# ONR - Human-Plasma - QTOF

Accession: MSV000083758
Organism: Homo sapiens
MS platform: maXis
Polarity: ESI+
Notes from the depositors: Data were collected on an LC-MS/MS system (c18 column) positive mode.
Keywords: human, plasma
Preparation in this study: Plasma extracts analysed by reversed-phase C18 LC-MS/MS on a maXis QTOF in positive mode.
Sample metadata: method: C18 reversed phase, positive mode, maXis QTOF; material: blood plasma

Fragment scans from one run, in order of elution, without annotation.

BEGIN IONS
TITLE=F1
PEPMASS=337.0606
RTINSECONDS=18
132.002 57
138.051 17
146.017 38
160.033 9
175.044 21
178.007 25
203.075 34
204.023 67
217.055 12
221.049 13
233.049 20
261.044 11
279.055 60
337.061 100
END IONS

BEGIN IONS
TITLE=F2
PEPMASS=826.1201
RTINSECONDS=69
146.059 4
188.070 46
190.076 2
205.095 12
206.101 3
249.062 9
540.007 3
622.032 100
623.030 18
624.025 4
644.016 2
684.996 4
747.011 3
END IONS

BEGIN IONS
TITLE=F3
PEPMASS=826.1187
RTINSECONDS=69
188.069 38
189.071 5
205.095 15
249.061 12
311.146 3
622.029 100
623.029 18
624.028 3
747.009 3
END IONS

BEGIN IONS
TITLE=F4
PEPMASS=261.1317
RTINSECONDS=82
84.044 7
86.095 12
130.050 5
198.111 5
261.131 100
END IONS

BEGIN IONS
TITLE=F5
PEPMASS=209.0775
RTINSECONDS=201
77.039 3
84.960 6
92.049 12
94.064 22
95.049 4
105.044 6
119.059 100
120.061 3
190.123 3
195.090 48
END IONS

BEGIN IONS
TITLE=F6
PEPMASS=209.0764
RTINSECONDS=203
77.038 9
84.958 2
92.048 17
94.065 24
95.049 8
105.043 6
119.059 100
120.063 2
195.090 42
END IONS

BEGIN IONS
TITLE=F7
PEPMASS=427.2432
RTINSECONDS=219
69.044 18
119.084 8
135.118 9
153.127 5
263.176 8
409.234 9
427.244 100
END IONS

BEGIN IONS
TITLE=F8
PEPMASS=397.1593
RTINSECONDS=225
361.184 4
395.203 1
397.159 100
END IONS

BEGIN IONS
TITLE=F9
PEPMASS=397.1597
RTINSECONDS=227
135.005 1
234.147 1
361.181 7
362.180 2
397.159 100
END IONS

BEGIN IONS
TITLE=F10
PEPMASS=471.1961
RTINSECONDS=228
114.066 3
156.076 2
183.099 1
271.148 1
353.096 2
435.220 8
436.218 1
471.197 100
END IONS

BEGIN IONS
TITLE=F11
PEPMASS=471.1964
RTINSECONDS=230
108.043 3
114.065 7
156.075 3
218.027 3
308.195 4
435.220 11
471.196 100
END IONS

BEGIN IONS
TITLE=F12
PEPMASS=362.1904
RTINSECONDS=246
218.156 63
260.165 33
359.183 30
362.192 100
END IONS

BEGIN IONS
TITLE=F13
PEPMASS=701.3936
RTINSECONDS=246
145.058 2
644.010 11
699.311 2
701.394 100
END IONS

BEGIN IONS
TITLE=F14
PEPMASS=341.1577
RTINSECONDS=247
154.120 19
341.158 100
END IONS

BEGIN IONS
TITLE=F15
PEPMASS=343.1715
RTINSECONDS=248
145.050 5
227.053 5
240.196 11
341.157 16
343.171 100
END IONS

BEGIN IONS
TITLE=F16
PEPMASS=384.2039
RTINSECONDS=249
381.147 8
384.202 100
END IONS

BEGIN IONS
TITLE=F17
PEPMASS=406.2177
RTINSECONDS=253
80.948 4
233.069 5
246.185 4
403.210 5
403.706 7
404.214 5
406.217 100
END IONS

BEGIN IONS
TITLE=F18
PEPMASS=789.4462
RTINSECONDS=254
787.359 2
789.446 100
END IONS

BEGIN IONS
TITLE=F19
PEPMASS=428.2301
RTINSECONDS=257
89.058 2
133.087 3
271.122 2
308.049 3
425.214 3
425.726 3
428.231 100
END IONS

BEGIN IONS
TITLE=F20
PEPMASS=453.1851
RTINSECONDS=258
81.032 1
233.078 1
272.207 1
417.208 9
418.214 1
423.177 1
436.269 1
453.186 100
END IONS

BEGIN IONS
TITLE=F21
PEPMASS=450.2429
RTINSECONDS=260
89.058 2
133.085 3
177.111 1
233.074 2
234.932 2
277.092 2
417.216 3
436.263 1
447.236 6
447.739 6
450.243 100
END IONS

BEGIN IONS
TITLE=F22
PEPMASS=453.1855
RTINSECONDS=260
214.912 3
263.209 3
417.211 7
436.264 5
450.242 100
450.745 64
451.244 21
453.188 63
END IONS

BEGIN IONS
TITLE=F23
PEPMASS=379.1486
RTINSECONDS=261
343.171 6
344.179 1
379.149 100
END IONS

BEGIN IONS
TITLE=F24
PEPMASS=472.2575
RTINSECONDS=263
89.059 2
133.083 2
177.116 2
233.073 1
290.211 4
414.251 2
469.166 2
469.207 2
469.246 4
469.749 3
470.260 2
472.256 100
END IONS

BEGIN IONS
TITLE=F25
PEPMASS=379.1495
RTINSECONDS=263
120.081 9
274.181 7
343.176 12
379.150 100
END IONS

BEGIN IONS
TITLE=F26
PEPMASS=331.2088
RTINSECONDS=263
158.926 5
176.895 7
255.110 8
329.194 18
331.206 100
END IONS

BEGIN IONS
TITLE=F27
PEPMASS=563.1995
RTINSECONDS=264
244.982 2
345.188 3
389.230 4
527.219 9
529.222 5
560.803 3
563.200 100
END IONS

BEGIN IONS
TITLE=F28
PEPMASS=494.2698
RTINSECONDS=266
89.059 2
177.111 1
277.098 1
332.222 3
455.180 2
491.160 32
491.264 5
491.758 1
492.160 11
492.292 7
492.359 1
494.269 100
END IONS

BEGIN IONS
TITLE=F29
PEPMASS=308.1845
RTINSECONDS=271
85.027 67
92.048 22
108.044 34
123.043 19
127.048 6
144.101 12
147.079 65
154.059 14
156.010 30
156.075 100
165.090 29
173.057 12
245.102 10
249.110 18
END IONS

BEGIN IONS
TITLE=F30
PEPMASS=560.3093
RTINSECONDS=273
387.206 2
557.298 2
557.803 1
560.308 100
END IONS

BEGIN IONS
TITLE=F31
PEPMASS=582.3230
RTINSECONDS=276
581.324 5
582.321 100
END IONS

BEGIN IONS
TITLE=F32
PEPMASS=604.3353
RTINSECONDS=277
177.111 3
601.325 2
602.261 3
602.331 2
604.335 100
END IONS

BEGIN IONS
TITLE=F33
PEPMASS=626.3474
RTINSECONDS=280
133.084 5
290.935 3
393.969 2
414.983 3
478.991 4
540.001 4
541.013 10
542.007 3
559.013 3
622.032 6
623.031 100
623.345 3
624.034 29
626.348 72
END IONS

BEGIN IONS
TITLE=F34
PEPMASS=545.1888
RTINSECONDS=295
90.976 1
327.173 1
337.964 1
356.977 1
473.237 3
509.213 13
510.216 3
511.209 4
542.360 1
545.189 100
END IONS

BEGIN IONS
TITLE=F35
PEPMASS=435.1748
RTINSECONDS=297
274.211 2
290.215 3
325.159 1
399.199 11
418.261 2
419.261 1
435.176 100
END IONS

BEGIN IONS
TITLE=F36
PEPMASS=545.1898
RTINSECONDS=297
473.231 2
509.211 13
510.219 3
511.213 5
545.189 100
END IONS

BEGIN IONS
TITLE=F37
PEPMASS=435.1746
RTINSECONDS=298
274.214 2
290.213 3
308.224 2
399.200 8
400.200 2
435.175 100
END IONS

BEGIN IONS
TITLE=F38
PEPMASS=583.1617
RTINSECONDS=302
509.215 4
545.191 15
546.186 3
547.189 9
581.167 90
583.165 100
END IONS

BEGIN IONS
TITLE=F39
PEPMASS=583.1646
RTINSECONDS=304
135.115 6
545.195 15
547.178 6
580.321 8
581.169 100
581.272 5
581.345 5
583.163 77
END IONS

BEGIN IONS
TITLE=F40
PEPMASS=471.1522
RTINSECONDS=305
142.936 4
159.063 1
164.919 9
216.118 1
258.172 1
285.127 1
290.210 1
308.217 1
399.201 2
435.176 9
436.175 3
436.270 1
437.172 2
471.152 100
END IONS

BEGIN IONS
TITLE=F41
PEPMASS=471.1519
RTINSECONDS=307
164.921 1
435.176 7
436.184 2
437.176 3
469.196 1
469.302 1
471.153 100
END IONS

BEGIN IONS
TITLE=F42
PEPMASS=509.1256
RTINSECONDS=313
471.153 11
473.148 6
507.128 100
509.126 92
END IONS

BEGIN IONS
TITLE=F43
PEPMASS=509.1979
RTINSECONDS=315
99.989 5
136.920 11
154.929 13
158.900 5
164.920 5
213.966 5
345.149 6
427.150 6
445.153 15
471.153 10
472.157 6
473.148 5
507.128 100
507.336 7
END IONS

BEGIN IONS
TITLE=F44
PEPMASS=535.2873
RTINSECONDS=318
136.922 9
142.938 4
154.931 6
172.944 6
195.956 8
199.021 5
213.967 6
359.256 100
360.259 23
361.239 20
362.236 8
377.267 8
445.169 5
535.284 13
END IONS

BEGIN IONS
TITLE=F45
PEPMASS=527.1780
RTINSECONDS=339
325.165 2
353.172 4
359.123 4
491.201 15
492.202 3
493.204 5
527.178 100
END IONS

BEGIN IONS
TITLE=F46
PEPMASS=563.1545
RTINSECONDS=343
140.065 2
303.092 3
327.177 2
397.130 3
491.200 2
527.177 11
529.182 6
563.155 100
END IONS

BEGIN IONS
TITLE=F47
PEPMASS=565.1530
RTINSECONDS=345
425.152 3
527.177 20
528.185 6
529.180 8
562.396 4
563.156 100
565.152 99
END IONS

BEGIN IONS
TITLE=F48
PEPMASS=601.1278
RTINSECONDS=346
262.921 3
271.112 3
287.131 2
299.138 4
563.155 12
564.164 2
565.150 6
566.156 3
567.147 2
576.991 2
599.132 74
601.129 100
END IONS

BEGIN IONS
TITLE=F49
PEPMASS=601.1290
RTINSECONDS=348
529.173 3
563.157 9
565.151 6
566.153 3
566.230 3
567.141 3
583.251 3
598.272 2
598.981 2
599.133 67
601.129 100
END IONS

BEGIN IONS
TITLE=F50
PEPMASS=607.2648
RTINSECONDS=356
606.258 4
606.391 5
607.264 100
607.392 4
END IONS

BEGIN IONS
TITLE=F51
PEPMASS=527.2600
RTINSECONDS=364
221.000 6
239.014 4
351.221 6
525.093 8
527.257 100
END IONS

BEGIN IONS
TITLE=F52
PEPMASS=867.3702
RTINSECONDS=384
437.191 7
453.167 100
454.173 23
455.168 11
456.165 2
END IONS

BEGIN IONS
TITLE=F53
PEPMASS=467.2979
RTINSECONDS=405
465.218 5
465.286 21
467.298 100
END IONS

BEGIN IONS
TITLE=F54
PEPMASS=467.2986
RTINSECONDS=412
465.280 46
467.298 100
END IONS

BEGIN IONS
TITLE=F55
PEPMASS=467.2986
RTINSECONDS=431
465.272 6
467.297 100
END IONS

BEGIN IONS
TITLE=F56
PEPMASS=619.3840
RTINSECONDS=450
311.943 6
331.951 8
351.957 6
393.971 28
395.968 6
413.978 14
415.970 13
455.988 20
475.992 20
477.988 29
540.006 100
541.008 8
558.018 28
617.368 11
END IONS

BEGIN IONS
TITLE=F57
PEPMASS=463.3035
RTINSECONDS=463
95.084 5
165.089 14
337.161 4
415.188 4
463.302 100
END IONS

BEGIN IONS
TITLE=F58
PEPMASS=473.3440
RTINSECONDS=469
471.306 4
473.345 100
END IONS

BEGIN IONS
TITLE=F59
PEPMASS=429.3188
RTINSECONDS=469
311.299 11
429.318 100
END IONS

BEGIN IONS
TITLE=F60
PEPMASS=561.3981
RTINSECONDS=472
559.331 5
561.395 100
END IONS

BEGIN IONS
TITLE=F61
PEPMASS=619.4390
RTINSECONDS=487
289.943 6
331.951 13
351.958 8
393.968 15
413.972 16
415.973 10
455.985 20
475.992 22
477.989 35
540.007 80
541.010 7
558.015 25
559.025 5
619.439 100
END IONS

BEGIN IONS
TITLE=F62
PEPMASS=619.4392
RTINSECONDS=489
289.942 7
331.952 9
351.959 7
393.972 15
413.977 8
415.966 6
455.989 9
457.979 5
475.993 22
477.987 30
540.006 80
541.014 8
558.014 25
619.440 100
END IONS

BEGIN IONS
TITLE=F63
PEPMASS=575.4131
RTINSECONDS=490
573.370 2
575.413 100
END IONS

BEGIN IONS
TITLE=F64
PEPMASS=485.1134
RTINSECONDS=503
80.950 6
153.127 13
171.136 5
263.048 26
264.051 4
319.108 48
320.113 11
343.213 5
375.170 100
376.177 10
431.240 6
451.305 9
452.304 6
485.116 12
END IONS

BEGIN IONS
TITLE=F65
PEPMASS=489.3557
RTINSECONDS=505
153.125 9
158.966 5
263.046 56
264.048 8
319.109 42
320.116 8
355.224 5
375.173 64
376.177 12
431.239 7
432.242 8
451.299 9
487.355 12
489.355 100
END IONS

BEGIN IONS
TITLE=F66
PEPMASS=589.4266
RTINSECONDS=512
519.264 8
520.278 6
587.552 75
589.428 100
END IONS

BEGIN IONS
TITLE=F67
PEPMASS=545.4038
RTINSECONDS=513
543.367 3
543.424 4
545.403 100
END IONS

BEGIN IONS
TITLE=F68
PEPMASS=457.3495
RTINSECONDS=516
164.924 4
173.014 3
343.222 11
457.348 100
END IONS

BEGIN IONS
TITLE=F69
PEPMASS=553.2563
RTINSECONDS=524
123.040 3
298.350 4
419.180 4
420.183 2
550.628 100
551.337 2
551.634 55
553.256 76
END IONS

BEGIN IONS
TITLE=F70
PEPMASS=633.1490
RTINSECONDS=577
184.888 1
223.062 2
225.064 1
237.103 1
299.068 2
300.053 1
301.057 1
355.067 2
356.068 2
357.068 6
631.446 1
633.150 100
END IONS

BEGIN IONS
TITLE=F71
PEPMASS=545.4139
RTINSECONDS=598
184.888 70
185.889 16
263.166 16
265.176 62
298.343 22
487.420 16
543.440 31
545.412 100
END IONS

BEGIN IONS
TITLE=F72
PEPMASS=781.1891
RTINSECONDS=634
223.061 5
283.044 2
285.007 2
299.061 2
342.772 3
355.069 4
356.067 3
357.067 6
359.025 3
371.096 2
372.103 2
430.085 2
431.088 3
781.188 100
END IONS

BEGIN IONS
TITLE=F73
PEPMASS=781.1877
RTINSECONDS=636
224.064 3
225.044 3
299.062 6
301.055 3
355.068 7
356.071 6
357.067 5
358.070 3
359.027 2
360.023 2
361.029 2
373.099 3
430.085 2
781.188 100
END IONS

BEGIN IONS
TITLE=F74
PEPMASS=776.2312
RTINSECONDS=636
223.063 53
281.049 27
285.008 31
297.079 14
299.060 38
341.017 18
355.069 100
356.068 40
357.064 24
359.028 35
360.031 19
371.101 32
429.088 30
445.118 14
END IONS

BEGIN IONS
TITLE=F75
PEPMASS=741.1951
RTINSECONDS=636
147.065 20
149.044 38
167.054 17
221.083 28
225.041 18
239.094 27
281.049 46
299.062 100
300.063 14
355.070 19
359.028 37
360.026 16
415.039 26
429.087 15
END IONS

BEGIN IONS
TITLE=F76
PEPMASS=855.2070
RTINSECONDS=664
223.061 10
301.059 5
355.069 29
356.070 14
357.071 19
358.066 7
359.030 6
360.035 6
361.021 6
371.100 10
373.099 8
429.087 6
431.091 10
855.206 100
END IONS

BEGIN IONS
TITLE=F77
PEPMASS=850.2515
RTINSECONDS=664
223.061 17
225.039 11
266.998 10
281.050 12
285.007 16
299.063 38
341.018 12
355.069 100
356.069 33
357.068 16
359.030 23
371.100 22
372.099 15
429.088 21
END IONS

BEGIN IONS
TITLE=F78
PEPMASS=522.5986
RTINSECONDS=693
181.081 5
209.078 4
237.116 4
268.260 3
295.115 3
295.148 5
335.155 3
463.319 3
519.254 3
519.366 5
520.273 3
522.599 100
END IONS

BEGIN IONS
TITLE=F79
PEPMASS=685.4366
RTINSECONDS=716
685.436 100
END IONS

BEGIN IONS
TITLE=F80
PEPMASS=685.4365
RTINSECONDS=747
158.964 3
175.034 3
209.078 3
216.923 3
217.102 3
226.951 3
237.109 3
267.127 3
295.153 3
337.153 3
683.356 3
683.433 6
683.517 3
685.437 100
END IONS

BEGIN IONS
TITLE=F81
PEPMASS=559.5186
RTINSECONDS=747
90.975 5
123.040 3
137.057 2
158.961 3
181.080 3
195.099 3
237.111 3
255.117 4
311.149 5
557.288 4
557.390 3
557.438 5
557.491 4
559.518 100
END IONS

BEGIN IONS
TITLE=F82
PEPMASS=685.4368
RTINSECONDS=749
123.039 3
158.963 5
175.952 3
213.005 3
216.921 3
226.951 7
253.107 3
265.109 3
295.148 3
385.092 3
683.589 4
683.628 5
685.435 100
END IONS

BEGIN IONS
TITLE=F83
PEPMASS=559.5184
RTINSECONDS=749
90.977 2
101.072 2
123.040 4
129.986 3
158.963 6
191.104 3
221.072 2
235.130 3
237.107 3
245.075 2
271.115 2
309.134 3
557.501 3
559.518 100
END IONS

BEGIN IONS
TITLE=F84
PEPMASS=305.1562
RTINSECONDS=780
167.991 13
303.079 5
303.143 17
305.156 100
END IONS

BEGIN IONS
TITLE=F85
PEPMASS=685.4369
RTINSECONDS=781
132.986 6
158.962 8
179.071 4
181.087 5
197.078 5
226.952 11
243.936 4
251.124 9
255.113 4
295.160 4
329.154 4
367.167 6
683.432 5
685.435 100
END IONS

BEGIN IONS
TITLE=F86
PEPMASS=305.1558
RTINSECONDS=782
80.947 5
91.053 4
167.993 6
303.143 17
305.156 100
END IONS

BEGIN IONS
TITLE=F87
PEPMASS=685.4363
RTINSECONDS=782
123.040 13
158.965 6
175.032 8
184.888 6
191.027 5
193.082 5
216.922 6
217.102 10
267.114 5
281.137 6
283.117 5
683.352 6
683.436 20
685.437 100
END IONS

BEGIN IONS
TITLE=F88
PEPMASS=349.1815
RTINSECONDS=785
80.945 6
82.944 4
104.993 3
291.160 3
293.132 4
347.169 14
349.181 100
END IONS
